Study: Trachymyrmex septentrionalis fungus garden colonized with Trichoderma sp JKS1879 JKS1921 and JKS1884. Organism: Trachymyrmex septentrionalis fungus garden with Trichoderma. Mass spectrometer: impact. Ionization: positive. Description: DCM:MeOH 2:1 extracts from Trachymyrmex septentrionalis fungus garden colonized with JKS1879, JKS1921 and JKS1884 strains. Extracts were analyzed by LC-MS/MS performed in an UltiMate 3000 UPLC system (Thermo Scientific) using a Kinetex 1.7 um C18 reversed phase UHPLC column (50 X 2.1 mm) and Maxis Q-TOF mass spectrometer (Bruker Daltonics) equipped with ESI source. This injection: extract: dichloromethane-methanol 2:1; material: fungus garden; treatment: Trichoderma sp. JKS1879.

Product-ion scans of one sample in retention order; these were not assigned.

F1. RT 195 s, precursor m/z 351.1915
98.1002:8 | 102.0590:3 | 120.0853:3 | 151.0418:4 | 158.1201:90 | 159.1221:11 |
166.0524:8 | 178.0518:9 | 179.0556:3 | 192.0672:100 | 193.0703:15 | 220.0643:2 |
232.0993:4 | 234.1136:20 | 235.1160:2 | 240.0663:7 | 241.0710:3 | 349.1226:8

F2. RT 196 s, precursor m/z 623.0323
287.9473:4 | 289.9427:7 | 331.9527:10 | 351.9593:9 | 353.9543:4 | 393.9695:22 |
395.9657:4 | 413.9746:15 | 415.9718:15 | 455.9862:18 | 457.9816:6 | 475.9935:19 |
477.9887:35 | 478.9893:4 | 540.0057:91 | 541.0071:11 | 558.0175:30 | 623.0322:100

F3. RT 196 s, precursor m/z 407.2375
120.0857:8 | 128.1104:100 | 129.1125:9 | 132.1068:6 | 164.1097:7 | 166.0519:7 |
174.1161:10 | 178.0542:5 | 194.1197:6 | 212.1277:11 | 230.1386:34 | 232.0986:13 |
234.1139:5 | 241.1900:4 | 245.1861:10 | 246.1322:8 | 287.1981:18 | 323.1964:15

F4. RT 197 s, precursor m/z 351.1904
98.1043:3 | 120.0854:5 | 130.0692:4 | 132.0843:5 | 144.0866:5 | 158.1191:40 |
159.0934:10 | 159.1190:2 | 166.0524:16 | 170.0606:3 | 178.0524:26 | 179.0538:5 |
192.0669:100 | 193.0708:8 | 194.0720:2 | 234.1125:40 | 235.1183:7 | 349.1162:3

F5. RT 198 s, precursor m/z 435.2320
98.1017:11 | 116.0751:19 | 120.0795:14 | 144.1039:39 | 145.1087:8 | 159.0968:11 |
162.0918:9 | 177.1054:18 | 178.0480:10 | 178.0841:9 | 201.1240:9 | 207.1223:9 |
213.1258:8 | 230.1369:10 | 240.1241:13 | 258.1358:18 | 263.1374:27 | 276.1450:100

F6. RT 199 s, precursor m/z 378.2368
98.0741:9 | 110.0740:15 | 120.0840:23 | 130.0653:12 | 160.1030:13 | 166.0860:17 |
177.0965:11 | 178.0527:100 | 185.1660:53 | 186.1659:12 | 192.0646:44 | 195.1486:11 |
214.1205:15 | 220.0653:19 | 234.1118:96 | 239.1648:10 | 257.0982:12 | 263.1425:19

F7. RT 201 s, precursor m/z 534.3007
120.0848:5 | 133.0540:42 | 166.0850:4 | 183.1505:5 | 197.1658:5 | 213.1220:5 |
221.1189:4 | 229.1530:4 | 230.1395:5 | 244.1163:4 | 258.1375:8 | 262.1284:20 |
263.1343:6 | 276.1430:100 | 277.1500:16 | 291.1541:4 | 293.1707:4 | 375.2103:5

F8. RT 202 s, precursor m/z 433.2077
120.0856:44 | 121.0884:12 | 132.0833:64 | 133.0521:13 | 143.0490:73 | 158.0863:32 |
159.0910:95 | 162.0236:26 | 169.0756:21 | 187.0884:52 | 199.1109:13 | 202.1250:18 |
234.1157:14 | 239.0831:16 | 243.0883:14 | 274.1176:100 | 286.1799:22 | 287.1358:12

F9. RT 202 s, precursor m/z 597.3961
129.1058:14 | 185.1677:21 | 199.1814:100 | 200.1870:14 | 213.1260:62 | 215.1404:15 |
227.1766:69 | 228.1719:26 | 245.1523:14 | 256.1653:32 | 270.1853:53 | 271.1534:14 |
276.1512:12 | 281.2197:12 | 341.2571:20 | 369.2450:28 | 383.2595:29 | 384.2671:13

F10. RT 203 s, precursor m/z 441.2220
120.0848:14 | 128.1105:69 | 156.0811:7 | 162.0882:8 | 164.1101:9 | 166.0874:12 |
184.0740:19 | 185.1672:9 | 208.0957:10 | 213.1228:7 | 230.1398:23 | 266.0727:7 |
268.0979:100 | 269.0983:10 | 275.1810:7 | 321.1803:14 | 357.1778:11 | 439.2398:6

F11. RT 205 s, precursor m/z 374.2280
120.0843:7 | 133.1089:7 | 166.0517:13 | 178.0511:67 | 183.1120:7 | 185.0737:8 |
187.1517:7 | 194.0450:9 | 201.1244:51 | 204.0260:8 | 206.0466:13 | 213.0683:48 |
213.1606:7 | 215.0745:7 | 232.0958:100 | 233.0988:14 | 234.1099:11 | 269.0978:7

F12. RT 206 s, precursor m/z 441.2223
100.1152:5 | 120.0838:7 | 128.1113:100 | 129.1146:22 | 156.0674:5 | 162.0928:10 |
164.1058:8 | 166.0889:13 | 173.1310:7 | 178.0539:9 | 187.0876:6 | 208.0985:26 |
212.1264:9 | 230.1378:40 | 234.1153:14 | 268.0971:8 | 321.1803:22 | 357.1833:9
